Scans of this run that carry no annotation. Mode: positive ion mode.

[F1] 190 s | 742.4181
0-25%: m/z 226.126, 595.360, 332.173, 643.348, 310.220, 527.294, 254.157, 213.167, 497.291, 300.162, 369.222, 384.206, 155.086
25-100%: m/z 742.416, 331.170, 383.202, 496.290, 284.132, 169.138, 197.134, 397.219, 468.294

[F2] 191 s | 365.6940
0-25%: m/z 223.163, 167.086, 176.113, 119.054, 202.136, 130.092, 221.137, 129.069, 156.083, 253.133, 207.090, 113.075, 227.111
25-100%: m/z 136.081, 188.077, 110.075, 129.106, 120.083, 116.074, 146.065, 166.091, 84.085

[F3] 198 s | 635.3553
0-25%: m/z 315.182, 245.134, 296.168, 196.066, 360.199, 277.093, 211.150, 419.238, 427.264, 391.242, 218.130, 195.119, 259.082, 183.154, 181.102, 263.146, 209.098, 341.189, 294.189, 116.073
25-100%: m/z 314.179, 217.127

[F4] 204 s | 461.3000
0-25%: m/z 223.162, 264.149, 110.075, 361.204, 197.134, 178.138, 183.154, 251.156, 98.063, 126.060, 195.117, 217.138, 230.166, 120.084, 205.108, 215.145, 129.105, 155.123
25-100%: m/z 263.146, 360.201, 229.161, 169.138

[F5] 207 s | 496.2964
0-25%: m/z 183.084, 238.129, 184.161, 267.128, 352.220, 211.153, 169.069, 379.212, 328.235, 215.148, 155.088, 127.091, 229.164, 110.076, 239.132, 231.178, 115.092, 353.221, 184.086
25-100%: m/z 183.157, 266.125, 351.216

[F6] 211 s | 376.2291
0-25%: m/z 230.161, 183.152, 217.137, 147.079, 244.134, 199.148, 86.099, 185.167, 171.152, 169.137, 121.088, 245.129, 129.105, 116.072, 110.073, 103.056, 197.131, 211.148, 136.079, 167.084
25-100%: m/z 229.159, 120.083

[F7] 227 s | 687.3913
0-25%: m/z 217.137, 245.131, 363.190, 344.186, 544.329, 250.105, 116.072, 573.325, 251.154, 227.106, 212.150, 326.174
25-100%: m/z 249.103, 362.186, 211.148, 229.158, 183.152, 326.212, 572.326, 221.107, 459.239, 687.393

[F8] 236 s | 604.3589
0-25%: m/z 455.266, 342.182, 217.134, 120.082, 584.327, 246.118, 427.271, 229.155, 472.292, 227.103, 183.150, 199.145, 195.113, 456.269, 199.109, 555.330, 358.213, 486.271, 566.299
25-100%: m/z 245.115, 583.325, 171.150

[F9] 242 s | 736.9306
0-25%: m/z 229.157, 245.129, 214.128, 217.135, 215.139, 212.104, 116.071, 200.142, 638.351, 183.150, 230.116, 326.212, 360.192, 129.102, 243.135, 197.130, 244.131, 136.076, 120.082, 211.146, 308.198
25-100%: m/z 213.125

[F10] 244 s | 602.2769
0-25%: m/z 116.074, 360.200, 167.085, 218.142, 263.144, 246.135, 243.086, 257.101, 341.142, 120.084, 459.217, 215.090, 229.160, 183.155, 361.198, 487.212, 312.144, 264.148, 226.123
25-100%: m/z 217.139, 245.134, 340.139

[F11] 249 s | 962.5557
0-25%: m/z 549.307, 217.147, 471.254, 268.181, 741.444, 473.267, 383.251, 887.518, 641.367, 571.331, 387.264, 327.194, 322.196
25-100%: m/z 548.304, 962.555, 792.439, 326.191, 227.118, 793.442, 245.143, 740.442, 570.326

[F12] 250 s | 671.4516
0-25%: m/z 341.203, 169.144, 310.232, 211.157, 183.160, 361.219, 199.157, 120.088, 213.173, 185.177, 197.142, 116.077, 342.202
25-100%: m/z 473.304, 263.155, 360.212, 229.169, 474.307, 244.143, 245.142, 376.246, 217.146

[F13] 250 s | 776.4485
0-25%: m/z 583.343, 296.207, 230.122, 725.440, 331.172, 197.135, 455.279, 246.125, 626.370, 707.430, 726.445, 584.344, 342.193, 395.276, 169.140, 355.173, 148.065, 708.432, 217.140, 101.075, 229.162
25-100%: m/z 245.122

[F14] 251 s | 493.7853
0-25%: m/z 120.086, 171.154, 365.232, 240.177, 263.146, 211.150, 129.107, 156.088, 137.085, 371.220
25-100%: m/z 136.081, 217.141, 155.087, 116.074, 337.232, 183.156, 245.136, 110.075, 235.151, 399.217, 229.163, 252.143

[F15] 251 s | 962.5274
0-25%: m/z 473.253, 244.136, 549.295, 326.209, 183.155, 384.237, 428.232
25-100%: m/z 548.289, 792.414, 326.180, 227.111, 962.525, 383.240, 793.422, 245.133, 471.240, 570.307, 217.143, 229.162, 740.419, 627.370, 327.186

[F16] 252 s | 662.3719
0-25%: m/z 397.244, 583.322, 298.176, 496.312, 342.181, 246.116, 455.265, 197.130, 584.327, 296.197, 497.313, 472.290, 120.081, 427.269, 217.133, 199.108, 369.247, 297.189, 181.098, 209.092, 355.160
25-100%: m/z 245.114

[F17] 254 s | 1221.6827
0-25%: m/z 977.579, 978.582, 395.263, 296.196, 1025.559, 197.128, 849.512, 244.129, 492.317, 428.219, 342.182, 326.204, 584.325, 926.486, 850.517, 126.058, 829.429, 781.453
25-100%: m/z 1221.679, 827.426, 828.430, 583.322

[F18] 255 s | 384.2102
0-25%: m/z 120.055, 224.116, 138.093, 240.137, 272.173, 139.083, 258.092, 116.070, 195.113, 238.121, 183.088, 251.143, 130.081, 245.105
25-100%: m/z 110.071, 183.148, 215.137, 120.082, 207.110, 129.101, 127.085, 136.076

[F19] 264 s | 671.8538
0-25%: m/z 395.252, 244.123, 198.128, 120.078, 297.191, 129.098, 245.121, 367.261, 229.151, 227.097, 344.170, 170.132, 342.174, 229.116, 217.127, 341.173, 183.144, 396.257, 389.243
25-100%: m/z 197.124, 169.130, 296.189

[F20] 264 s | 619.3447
25-100%: m/z 120.078, 583.307, 199.102, 227.096, 357.099, 244.123, 232.058, 342.170, 217.127, 245.118, 341.175, 136.072, 229.147, 211.138, 455.252, 195.108, 171.147, 183.144, 344.172, 472.278, 147.075, 584.309

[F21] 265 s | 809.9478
0-25%: m/z 200.136, 638.337, 264.137, 195.111, 197.125, 362.191, 230.110, 409.238, 183.146, 459.250, 211.142, 229.150, 228.130, 620.331, 537.292, 280.194, 226.114, 341.175, 296.189
25-100%: m/z 360.185, 263.134, 361.188

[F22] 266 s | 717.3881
0-25%: m/z 455.266, 342.181, 509.278, 197.129, 410.211, 584.326, 480.282, 246.118, 120.081, 292.129, 472.293, 217.134, 486.270, 355.161, 358.211
25-100%: m/z 245.115, 409.208, 583.322, 169.135, 381.213, 508.275, 310.140

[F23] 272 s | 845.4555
0-25%: m/z 344.179, 229.153, 230.111, 583.320, 453.244, 211.142, 173.128, 326.208, 455.265, 772.413, 244.130, 136.076, 584.320, 209.127, 638.338, 226.120, 314.190, 827.428, 428.208, 198.126
25-100%: m/z 843.397, 245.112

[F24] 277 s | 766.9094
0-25%: m/z 197.125, 480.273, 245.124, 229.114, 427.261, 486.266
25-100%: m/z 409.201, 344.177, 583.313, 508.269, 169.131, 381.205, 227.100, 455.256, 584.315, 410.205, 310.136, 120.079, 509.271, 342.173, 199.107, 292.127

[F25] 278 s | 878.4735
0-25%: m/z 454.244, 583.315, 638.342, 211.143, 472.290, 169.131, 345.179, 245.111, 197.126, 455.258, 230.115, 312.163, 226.118, 229.117, 342.174, 244.127
25-100%: m/z 344.178, 653.348, 227.100, 340.159, 296.195, 453.241

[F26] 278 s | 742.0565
0-25%: m/z 230.111, 215.139, 201.131, 155.120, 228.132, 244.128, 86.093, 229.119, 278.150, 681.342, 217.133, 325.175, 308.195, 666.685
25-100%: m/z 200.138, 211.143, 227.099, 183.148, 229.153, 666.017, 666.345, 183.112

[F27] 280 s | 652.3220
25-100%: m/z 428.210, 120.080, 235.117, 244.127, 226.118, 363.175, 628.286, 110.071, 296.156, 266.122, 395.223, 331.160, 419.714, 198.122, 155.089, 169.134, 101.072, 278.147, 367.234, 212.138, 429.212, 195.113

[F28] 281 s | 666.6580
0-25%: m/z 363.176, 455.212, 296.155, 388.170, 195.112, 129.101, 413.155, 269.099, 245.129, 568.297, 211.140, 323.204, 266.127, 395.227, 183.151, 227.104
25-100%: m/z 244.129, 341.178, 342.182, 120.080, 110.071, 229.153

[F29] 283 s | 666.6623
0-25%: m/z 147.078, 195.114, 573.310, 269.107, 211.146, 285.100, 227.108, 229.154, 252.132, 183.154, 266.123, 98.062, 493.739, 217.130, 101.074
25-100%: m/z 244.130, 341.181, 120.083, 363.175, 296.163, 245.134, 278.149

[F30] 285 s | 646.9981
0-25%: m/z 616.830, 468.243, 558.288, 377.216
25-100%: m/z 428.214, 120.081, 226.119, 266.126, 363.177, 278.152, 331.162, 628.294, 195.115, 104.054, 217.084, 110.072, 395.229, 429.218, 296.162, 419.720, 323.172, 573.315

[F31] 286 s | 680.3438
0-25%: m/z 328.153, 205.117, 229.157, 195.114, 211.145, 266.125, 115.084, 628.298, 120.081, 186.128, 527.296, 226.123, 296.164, 110.071, 101.073, 199.109, 267.120, 517.277
25-100%: m/z 327.146, 183.150, 355.141, 129.103

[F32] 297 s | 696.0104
0-25%: m/z 367.236, 183.152, 221.106, 395.228, 410.204, 296.160, 332.172, 388.174, 690.858, 314.134, 126.056, 541.758, 101.071
25-100%: m/z 428.216, 331.163, 195.114, 429.218, 120.082, 226.120, 493.240, 278.151, 323.172

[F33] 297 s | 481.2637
0-25%: m/z 110.073, 136.076, 129.104, 208.113, 120.080, 129.065, 235.119, 84.080, 308.122, 172.099, 155.095, 363.181, 277.092, 340.209, 235.177, 217.085, 240.131, 419.724, 131.100, 445.260, 299.340
25-100%: m/z 481.265

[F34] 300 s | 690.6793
0-25%: m/z 323.174, 673.349, 212.141, 217.082, 380.172, 198.124, 266.127, 623.816, 101.073, 183.152
25-100%: m/z 428.216, 226.121, 331.163, 120.082, 269.109, 278.152, 363.178, 195.114, 397.167, 429.216, 395.232, 296.163

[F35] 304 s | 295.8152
0-25%: m/z 116.072, 84.965, 167.057, 130.071, 194.119, 195.101, 177.102, 120.084, 120.989, 231.160, 211.038, 139.127, 200.057, 268.129, 155.098, 110.024, 259.208, 205.919, 279.154, 138.069
25-100%: m/z 110.072, 109.065

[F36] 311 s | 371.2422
0-25%: m/z 273.136, 231.124, 84.081, 110.072, 152.142, 330.197, 130.091, 206.060, 266.170, 369.090, 116.074, 334.676, 341.246, 197.127, 334.127, 330.247, 213.074, 249.104
25-100%: m/z 371.242, 178.063, 129.104, 329.194

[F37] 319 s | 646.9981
25-100%: m/z 120.081, 428.215, 363.179, 419.720, 266.126, 331.162, 278.148, 226.119, 315.152, 110.072, 468.245, 235.121, 628.296, 429.220, 195.115, 323.173, 217.082, 212.142, 314.134, 296.163, 395.233, 526.272

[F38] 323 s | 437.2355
0-25%: m/z 233.189, 130.055, 110.073, 116.070, 217.129, 228.167, 170.061, 86.095, 140.079, 129.102, 395.161, 192.118, 110.094, 247.091, 234.189, 244.089, 207.081, 317.826, 141.109, 226.157
25-100%: m/z 437.237, 184.069

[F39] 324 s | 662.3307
0-25%: m/z 147.079, 395.232, 380.177, 226.117, 195.114, 235.120, 227.106, 367.230, 245.132, 363.179, 633.308, 268.167, 485.743, 110.072, 485.249
25-100%: m/z 341.183, 244.129, 342.184, 397.162, 120.080, 269.108, 278.149

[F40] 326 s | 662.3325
0-25%: m/z 395.228, 342.187, 269.109, 110.072, 217.132, 207.125, 278.149, 397.164, 98.062, 245.133, 363.174, 129.102, 574.310, 485.745, 183.148, 534.767, 228.105
25-100%: m/z 341.183, 244.129, 147.079, 120.082, 296.159

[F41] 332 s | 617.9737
0-25%: m/z 147.076, 420.217, 419.708, 252.140, 110.070, 278.147, 342.181, 245.126, 235.114, 195.109, 315.145, 267.121, 367.230, 540.003, 377.210, 363.174, 296.155, 237.125
25-100%: m/z 244.124, 341.175, 120.078, 266.122

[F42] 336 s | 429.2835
0-25%: m/z 110.070, 387.235, 195.091, 158.086, 176.119, 211.103, 175.124, 280.018, 113.078, 373.652, 196.215, 228.102, 355.181, 406.184, 206.143, 254.102, 361.351, 406.246, 86.100, 115.090, 127.042
25-100%: m/z 429.283

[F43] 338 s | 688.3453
0-25%: m/z 323.169, 226.118, 269.107, 184.156, 195.116, 278.148, 302.147, 395.229, 624.324, 367.230
25-100%: m/z 335.152, 211.146, 183.151, 363.146, 428.214, 268.075, 331.160, 336.160, 397.166, 212.145, 326.208, 460.196

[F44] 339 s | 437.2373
0-25%: m/z 110.074, 175.127, 129.102, 190.129, 84.049, 134.064, 86.097, 193.090, 249.049, 297.140, 130.108, 341.184, 435.223, 168.068, 191.194, 231.127, 337.124, 321.966, 267.141, 200.161, 91.005
25-100%: m/z 437.237

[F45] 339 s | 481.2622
0-25%: m/z 110.070, 266.135, 130.087, 293.212, 319.861, 172.096, 373.990, 197.110, 229.194, 203.139, 188.025, 235.121, 186.119, 189.059, 190.176, 289.112, 120.083, 207.995, 292.032, 306.147, 327.040
25-100%: m/z 481.264

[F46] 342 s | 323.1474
0-25%: m/z 110.071, 208.012, 290.021, 170.058, 299.093, 93.074, 197.141, 62.983, 95.059, 144.110, 239.065, 163.090, 252.130, 179.012, 243.127, 303.091, 84.047, 92.062, 162.066, 175.092
25-100%: m/z 323.147, 251.126

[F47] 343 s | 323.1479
0-25%: m/z 132.973, 235.078, 131.093, 167.121, 195.084, 119.091, 318.941, 244.145, 170.066, 195.125, 152.146, 229.163, 109.102, 84.959, 117.930, 221.143, 130.065, 173.979, 117.016
25-100%: m/z 323.145, 251.128, 110.072

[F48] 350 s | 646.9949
25-100%: m/z 428.212, 195.112, 429.222, 331.161, 266.126, 296.158, 323.174, 226.118, 126.056, 363.177, 278.147, 249.097, 295.178, 628.295, 558.294, 420.221, 377.214, 395.230, 183.146, 617.336, 212.143, 279.153

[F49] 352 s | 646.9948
25-100%: m/z 428.215, 331.160, 110.074, 120.082, 628.298, 323.172, 278.152, 226.120, 235.121, 616.827, 500.235, 195.111, 234.107, 363.177, 395.227, 629.294, 266.122, 296.165, 252.137, 212.138, 198.125, 558.286

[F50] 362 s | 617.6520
0-25%: m/z 259.135, 195.111, 266.123, 147.078, 377.217, 296.165, 181.096, 573.331, 420.223, 120.084, 278.149, 607.823
25-100%: m/z 244.131, 341.181, 419.722, 110.072, 363.179, 395.228, 235.117, 130.049, 172.096, 183.150

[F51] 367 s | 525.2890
0-25%: m/z 266.123, 129.103, 104.131, 399.219, 280.177, 84.047, 322.165, 221.099, 223.051, 136.072, 297.177, 457.116, 370.944, 232.952, 296.889, 108.902, 166.084, 221.131, 294.128, 362.175, 213.100
25-100%: m/z 525.288

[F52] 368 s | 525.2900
0-25%: m/z 211.148, 95.061, 114.057, 431.212, 445.226, 110.076, 310.113, 253.118, 280.143, 220.992, 86.099, 212.096, 244.092, 311.164, 153.107, 165.087, 116.069, 162.928, 253.090, 268.044, 208.870
25-100%: m/z 525.289

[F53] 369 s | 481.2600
0-25%: m/z 172.095, 254.101, 112.089, 173.100, 303.224, 230.118, 223.859, 104.108, 312.104, 354.727, 183.148, 240.084, 375.197, 231.111, 317.154, 466.143, 126.060, 130.105, 389.174, 226.119, 248.080
25-100%: m/z 481.261

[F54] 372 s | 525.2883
0-25%: m/z 172.098, 337.100, 197.129, 88.042, 488.811, 52.952, 155.074, 154.077, 181.102, 413.204, 325.172, 246.901, 110.071, 295.210, 155.993, 369.746, 143.122, 243.167, 241.169, 243.133, 136.053
25-100%: m/z 525.287

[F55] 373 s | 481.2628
0-25%: m/z 172.098, 129.105, 337.111, 126.107, 228.140, 86.101, 367.201, 313.174, 233.046, 233.189, 324.202, 426.877, 384.180, 372.285, 415.122, 306.165, 341.738, 362.967, 98.070, 296.157, 146.945
25-100%: m/z 481.264

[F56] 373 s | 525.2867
0-25%: m/z 337.105, 110.071, 183.113, 212.088, 155.081, 338.107, 198.057, 172.098, 249.109, 324.145, 323.085, 130.103, 266.124, 373.018, 223.134, 226.092, 150.994, 217.138, 144.046, 209.103, 407.042
25-100%: m/z 525.288

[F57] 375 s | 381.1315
0-25%: m/z 129.105, 110.073, 159.114, 219.177, 204.151, 325.219, 165.133, 147.083, 212.161, 248.024, 193.021, 185.073, 121.100, 109.106, 120.083, 251.144, 277.058, 312.172, 211.114, 230.157, 133.067
25-100%: m/z 381.130

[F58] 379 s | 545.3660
0-25%: m/z 353.162, 353.198, 107.091, 317.142, 300.924, 155.086, 503.323, 111.089, 311.673, 137.078, 415.701, 241.163, 347.179, 133.088, 543.264, 130.089, 343.197, 426.219, 483.237, 110.071, 303.145
25-100%: m/z 545.367

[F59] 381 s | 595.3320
0-25%: m/z 595.332, 318.145, 323.156, 539.265, 483.211, 261.080, 279.090, 297.103, 317.211, 302.146, 119.011, 71.923, 156.040, 313.307, 125.141, 211.140, 259.131
25-100%: m/z 335.156, 353.165, 317.144, 336.159, 354.169

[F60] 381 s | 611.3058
0-25%: m/z 556.250, 107.048, 213.092, 295.062, 331.183, 356.167, 293.073, 320.202, 342.095, 180.962, 386.099, 474.174, 323.165, 358.128, 395.212, 324.213, 296.174
25-100%: m/z 443.118, 499.180, 555.245, 387.052, 351.124

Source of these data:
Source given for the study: environmental samples
Acquired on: maXis
Preparation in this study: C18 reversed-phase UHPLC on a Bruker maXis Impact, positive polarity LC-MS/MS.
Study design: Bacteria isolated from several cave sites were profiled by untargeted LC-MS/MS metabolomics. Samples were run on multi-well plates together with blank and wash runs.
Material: bacterial isolate
Setting: cave
Data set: Cave Bacteria Metabolic Profiling
